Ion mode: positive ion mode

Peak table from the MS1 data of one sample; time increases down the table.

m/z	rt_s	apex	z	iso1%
137.969	902	1.4e1	-	-
556.482	902	1.4e1	-	-
928.246	902	1.3e1	-	-
338.341	902	1.1e1	-	-
581.584	902	9.1e0	-	-
138.980	903	3.0e1	-	-
522.509	903	3.0e1	-	-
185.990	903	1.2e1	-	-
642.617	903	1.0e1	-	-
142.990	903	5.0e1	-	-
241.885	903	4.4e1	-	-
594.592	903	3.0e1	-	-
603.409	903	2.7e1	-	-
100.956	903	2.5e1	-	-
634.622	903	2.4e1	-	-
524.523	903	2.1e1	-	-
715.212	903	1.3e1	-	-
101.963	903	1.2e1	-	-
518.471	904	2.0e1	-	-
551.525	904	1.6e1	-	-
102.507	904	1.5e1	-	-
110.520	904	1.4e1	-	-
207.019	904	1.3e1	-	-
767.448	904	1.1e1	-	-
580.575	904	3.0e1	-	-
560.518	904	2.3e1	-	-
244.890	904	1.9e1	-	-
494.824	904	1.9e1	-	-
662.655	904	1.6e1	-	-
224.993	904	1.0e1	-	-
526.534	905	2.5e1	-	-
506.256	905	2.2e1	-	-
558.508	905	1.5e1	-	-
124.969	905	1.1e1	-	-
112.699	905	9.7e0	-	-
494.475	905	3.0e1	-	-
100.960	905	2.8e1	-	-
606.606	905	2.6e1	-	-
582.594	905	2.2e1	-	-
565.552	905	1.7e1	-	-
486.490	905	9.1e0	-	-
284.911	906	4.7e1	-	-
559.380	906	2.7e1	-	-
596.603	906	2.5e1	-	-
574.539	906	2.2e1	-	-
674.655	906	1.9e1	-	-
302.978	906	1.6e1	-	-
633.622	906	1.4e1	-	-
338.333	906	1.1e1	-	-
663.682	906	9.3e0	-	-
413.277	906	2.6e1	-	-
158.962	906	1.9e1	-	-
521.489	906	1.3e1	-	-
144.981	907	4.3e1	-	-
592.568	907	3.0e1	-	-
591.579	907	2.0e1	-	-
632.618	907	2.0e1	-	-
178.991	907	1.5e1	-	-
527.537	907	1.3e1	-	-
144.987	907	4.4e1	-	-
592.578	907	3.5e1	-	-
606.591	907	3.4e1	-	-
648.643	907	2.8e1	-	-
619.608	907	1.7e1	-	-
467.274	907	1.5e1	-	-
539.540	907	1.3e1	-	-
609.609	907	1.3e1	-	-
485.285	907	1.2e1	-	-
245.885	908	4.4e1	-	-
138.986	908	3.5e1	-	-
546.508	908	3.2e1	-	-
185.987	908	1.6e1	-	-
575.530	908	1.5e1	-	-
506.263	908	1.4e1	-	-
554.573	908	2.9e1	-	-
147.950	908	2.1e1	-	-
113.516	908	1.9e1	-	-
580.202	908	1.4e1	-	-
111.772	908	1.1e1	-	-
641.152	908	1.0e1	-	-
688.682	908	1.0e1	-	-
447.265	909	2.7e1	-	-
659.632	909	1.5e1	-	-
354.935	909	1.1e1	-	-
559.390	909	3.9e1	-	-
610.624	909	2.5e1	-	-
691.466	909	2.1e1	-	-
125.973	909	2.0e1	-	-
195.995	909	1.1e1	-	-
533.477	909	9.1e0	-	-
101.508	910	4.1e1	-	-
562.538	910	3.1e1	-	-
578.570	910	2.8e1	-	-
576.542	910	2.2e1	-	-
456.457	910	1.0e1	-	-
541.210	910	4.4e1	-	-
618.608	910	3.1e1	-	-
117.963	910	3.0e1	-	-
178.995	910	1.6e1	-	-
505.253	911	4.1e1	1	31
241.889	911	3.4e1	-	-
588.550	911	2.7e1	1	44
313.910	911	1.7e1	-	-
547.501	911	1.6e1	-	-
621.633	911	1.5e1	-	-
273.165	911	1.5e1	-	-
183.963	911	1.5e1	-	-
633.626	911	1.2e1	-	-
578.562	911	3.6e1	-	-
563.525	911	2.1e1	-	-
650.675	911	1.8e1	-	-
572.516	911	1.7e1	-	-
101.010	912	3.9e1	-	-
538.528	912	3.3e1	-	-
636.647	912	2.8e1	-	-
146.982	912	2.7e1	-	-
604.585	912	2.7e1	-	-
554.427	912	2.6e1	-	-
498.499	912	2.5e1	-	-
540.559	912	2.5e1	-	-
644.609	912	2.3e1	-	-
413.272	912	2.0e1	-	-
137.967	912	1.8e1	-	-
676.679	912	1.8e1	-	-
577.553	912	1.7e1	-	-
556.575	912	1.6e1	-	-
470.469	912	1.2e1	-	-
131.530	912	9.1e0	-	-
574.538	912	3.0e1	-	-
590.569	912	2.9e1	-	-
286.906	912	2.2e1	-	-
167.992	912	2.0e1	-	-
140.959	912	1.8e1	-	-
631.606	912	1.5e1	-	-
504.449	912	1.2e1	-	-
522.495	913	3.3e1	-	-
511.504	913	1.6e1	-	-
110.519	913	1.3e1	-	-
548.516	913	3.5e1	-	-
622.623	913	3.0e1	-	-
660.643	913	2.2e1	-	-
256.911	913	1.9e1	-	-
103.963	913	1.8e1	-	-
538.414	913	1.3e1	-	-
513.516	913	1.2e1	-	-
532.485	914	2.4e1	-	-
482.465	914	2.1e1	-	-
484.493	914	1.8e1	-	-
468.458	914	1.6e1	-	-
369.295	914	1.3e1	-	-
608.617	914	3.5e1	1	54
602.558	914	2.7e1	-	-
630.595	914	2.4e1	-	-
510.403	914	2.3e1	-	-
586.532	914	1.8e1	-	-
612.540	914	1.5e1	-	-
182.195	914	1.3e1	-	-
686.669	914	1.3e1	-	-
449.259	914	1.2e1	-	-
569.577	914	1.1e1	-	-
111.335	914	1.0e1	-	-
288.901	914	1.0e1	-	-
549.525	915	2.0e1	-	-
112.086	915	1.3e1	-	-
813.181	915	9.1e0	-	-
536.521	915	4.8e1	1	36
550.539	915	4.0e1	-	-
636.641	915	3.3e1	-	-
508.276	915	3.2e1	-	-
558.505	915	2.2e1	-	-
525.515	915	1.8e1	-	-
511.512	915	1.8e1	-	-
927.249	915	1.7e1	-	-
639.160	915	1.6e1	-	-
172.988	915	1.0e1	-	-
659.642	915	9.3e0	-	-
138.985	916	3.5e1	-	-
100.959	916	3.4e1	-	-
512.525	916	2.9e1	-	-
140.962	916	2.7e1	-	-
616.578	916	2.4e1	-	-
506.482	916	2.1e1	-	-
207.016	916	1.2e1	-	-
245.880	916	4.2e1	-	-
413.274	916	2.0e1	-	-
112.968	916	1.8e1	-	-
101.966	916	1.1e1	-	-
606.600	917	3.3e1	-	-
512.516	917	3.1e1	-	-
648.634	917	2.9e1	-	-
637.649	917	1.7e1	-	-
597.620	917	1.7e1	-	-
639.662	917	1.5e1	-	-
185.990	917	1.3e1	-	-
767.468	917	1.0e1	-	-
419.316	917	1.0e1	-	-
223.987	917	4.9e1	-	-
540.549	917	3.5e1	-	-
541.213	917	3.2e1	-	-
644.622	917	2.8e1	-	-
634.618	917	2.7e1	-	-
523.514	917	2.1e1	-	-
472.330	917	2.1e1	-	-
102.508	917	1.7e1	-	-
289.893	917	1.2e1	-	-
215.127	917	1.0e1	-	-
576.554	918	3.4e1	-	-
114.016	918	2.8e1	-	-
505.257	918	2.6e1	-	-
662.659	918	2.5e1	-	-
646.626	918	2.5e1	-	-
466.375	918	2.4e1	-	-
676.671	918	2.2e1	-	-
600.534	918	1.5e1	-	-
618.590	918	3.3e1	-	-
610.636	918	3.1e1	-	-
508.269	918	2.7e1	-	-
156.994	918	2.6e1	-	-
527.540	918	2.4e1	-	-
498.509	918	2.0e1	-	-
715.193	918	1.9e1	-	-
441.280	918	1.8e1	-	-
229.138	918	1.4e1	-	-
147.952	918	1.3e1	-	-
587.519	918	1.1e1	-	-
622.631	919	4.0e1	-	-
496.484	919	3.3e1	-	-
666.672	919	1.8e1	-	-
450.391	919	1.5e1	-	-
110.520	919	1.4e1	-	-
224.996	919	1.2e1	-	-
282.908	919	1.0e1	-	-
546.508	919	3.0e1	-	-
581.577	919	2.3e1	-	-
565.553	919	1.8e1	-	-
645.617	919	1.8e1	-	-
207.021	919	1.3e1	-	-
552.555	920	4.7e1	-	-
635.629	920	2.0e1	-	-
698.645	920	1.2e1	-	-
608.608	920	4.7e1	-	-
371.109	920	3.0e1	-	-
494.813	920	2.6e1	-	-
399.315	920	1.3e1	-	-
456.461	920	1.1e1	-	-
592.585	921	4.0e1	-	-
138.981	921	2.8e1	-	-
688.672	921	2.1e1	-	-
549.518	921	1.9e1	-	-
611.640	921	1.8e1	-	-
301.154	921	1.4e1	-	-
672.640	921	1.4e1	-	-
341.920	921	1.3e1	-	-
560.388	921	9.1e0	-	-
685.654	921	9.1e0	-	-
167.989	921	2.5e1	-	-
484.486	921	1.9e1	-	-
651.675	921	1.8e1	-	-
529.251	921	1.7e1	-	-
245.878	922	3.5e1	-	-
646.633	922	2.8e1	-	-
595.596	922	2.7e1	-	-
556.579	922	1.7e1	-	-
112.970	922	1.5e1	-	-
137.970	922	1.4e1	-	-
314.285	922	1.0e1	-	-
159.968	922	9.6e0	-	-
564.550	922	4.5e1	-	-
284.913	922	3.2e1	-	-
241.889	922	3.2e1	-	-
146.985	922	2.6e1	-	-
927.228	922	1.1e1	-	-
512.519	923	3.0e1	-	-
163.993	923	2.3e1	-	-
623.630	923	2.0e1	-	-
103.956	923	1.6e1	-	-
188.981	923	1.3e1	-	-
521.479	923	1.3e1	-	-
639.180	923	1.1e1	-	-
548.515	923	4.2e1	-	-
638.671	923	3.0e1	-	-
146.981	923	2.5e1	-	-
619.603	923	2.2e1	-	-
558.502	923	2.1e1	-	-
628.582	923	2.1e1	-	-
422.348	923	2.0e1	-	-
658.628	923	1.8e1	-	-
621.617	923	1.6e1	-	-
109.519	923	1.3e1	-	-
508.484	924	3.5e1	-	-
582.604	924	3.2e1	-	-
532.493	924	2.3e1	-	-
572.508	924	1.6e1	-	-
561.532	924	1.1e1	-	-
538.530	924	4.6e1	-	-
590.570	924	4.3e1	-	-
595.610	924	2.2e1	-	-
508.283	924	2.1e1	-	-
413.279	924	1.7e1	-	-
501.366	924	1.4e1	-	-
687.675	924	1.1e1	-	-
622.636	925	3.9e1	-	-
468.458	925	1.6e1	-	-
183.966	925	1.6e1	-	-
182.191	925	1.2e1	-	-
520.487	925	3.0e1	-	-
518.472	925	2.0e1	-	-
626.567	925	2.0e1	-	-
553.552	925	1.9e1	-	-
655.605	925	1.1e1	-	-
223.989	926	4.7e1	-	-
632.613	926	3.3e1	-	-
515.354	926	2.1e1	-	-
156.992	926	1.9e1	-	-
441.303	926	1.8e1	-	-
338.347	926	1.3e1	-	-
548.520	926	4.9e1	-	-
606.593	926	4.7e1	-	-
145.958	926	4.4e1	-	-
644.604	926	2.6e1	-	-
482.479	926	2.3e1	-	-
652.675	926	2.0e1	-	-
514.541	926	1.9e1	-	-
577.561	926	1.8e1	-	-
154.997	926	1.5e1	-	-
594.603	927	4.1e1	-	-
534.504	927	3.7e1	-	-
674.650	927	2.1e1	-	-
577.553	927	2.0e1	-	-
584.601	927	1.9e1	-	-
597.624	927	1.6e1	-	-
656.610	927	1.4e1	-	-
620.617	927	4.3e1	-	-
241.886	927	3.5e1	-	-
615.583	927	1.4e1	-	-
110.975	927	1.3e1	-	-
574.537	928	3.6e1	1	58
492.454	928	1.8e1	-	-
603.570	928	1.5e1	-	-
645.635	928	1.4e1	-	-
156.996	928	1.2e1	-	-
507.475	928	1.2e1	-	-
634.635	928	3.2e1	-	-
546.499	928	2.7e1	-	-
498.490	928	2.5e1	-	-
682.628	928	1.6e1	-	-
314.279	928	9.1e0	-	-
563.536	929	2.1e1	-	-
600.541	929	1.9e1	-	-
617.595	929	1.7e1	-	-
524.524	930	5.1e1	-	-
610.626	930	3.6e1	-	-
618.599	930	3.5e1	-	-
167.987	930	1.8e1	-	-
113.515	930	1.1e1	-	-
567.564	930	2.6e1	-	-
273.170	930	1.7e1	-	-
597.611	930	1.6e1	-	-
583.604	930	1.5e1	-	-
684.627	930	1.5e1	-	-
256.920	930	1.4e1	-	-
226.951	930	1.4e1	-	-
313.901	930	1.4e1	-	-
186.150	930	9.1e0	-	-
536.523	931	4.4e1	1	53
508.494	931	3.5e1	-	-
614.573	931	2.9e1	-	-
674.667	931	2.8e1	-	-
572.528	931	2.5e1	-	-
541.550	931	2.5e1	-	-
514.523	931	1.8e1	-	-
587.542	931	1.7e1	-	-
274.903	931	9.3e0	-	-
622.623	932	3.9e1	-	-
588.547	932	3.6e1	-	-
471.331	932	3.2e1	-	-
563.545	932	2.9e1	-	-
158.972	932	2.9e1	-	-
591.569	932	2.9e1	-	-
556.582	932	2.9e1	-	-
633.617	932	2.6e1	-	-
672.649	932	2.2e1	-	-
698.669	932	1.4e1	-	-
500.520	932	9.5e0	-	-
536.514	932	4.9e1	1	48
526.529	932	4.2e1	-	-
453.782	932	3.3e1	-	-
520.484	932	3.1e1	-	-
163.992	932	2.4e1	-	-
124.088	932	1.1e1	-	-
522.507	933	3.7e1	-	-
142.994	933	2.7e1	-	-
561.513	933	2.2e1	-	-
677.678	933	1.9e1	-	-
612.540	933	1.8e1	-	-
512.514	933	3.1e1	-	-
595.604	933	2.9e1	-	-
519.467	933	1.3e1	-	-
568.583	934	4.9e1	-	-
551.548	934	2.9e1	-	-
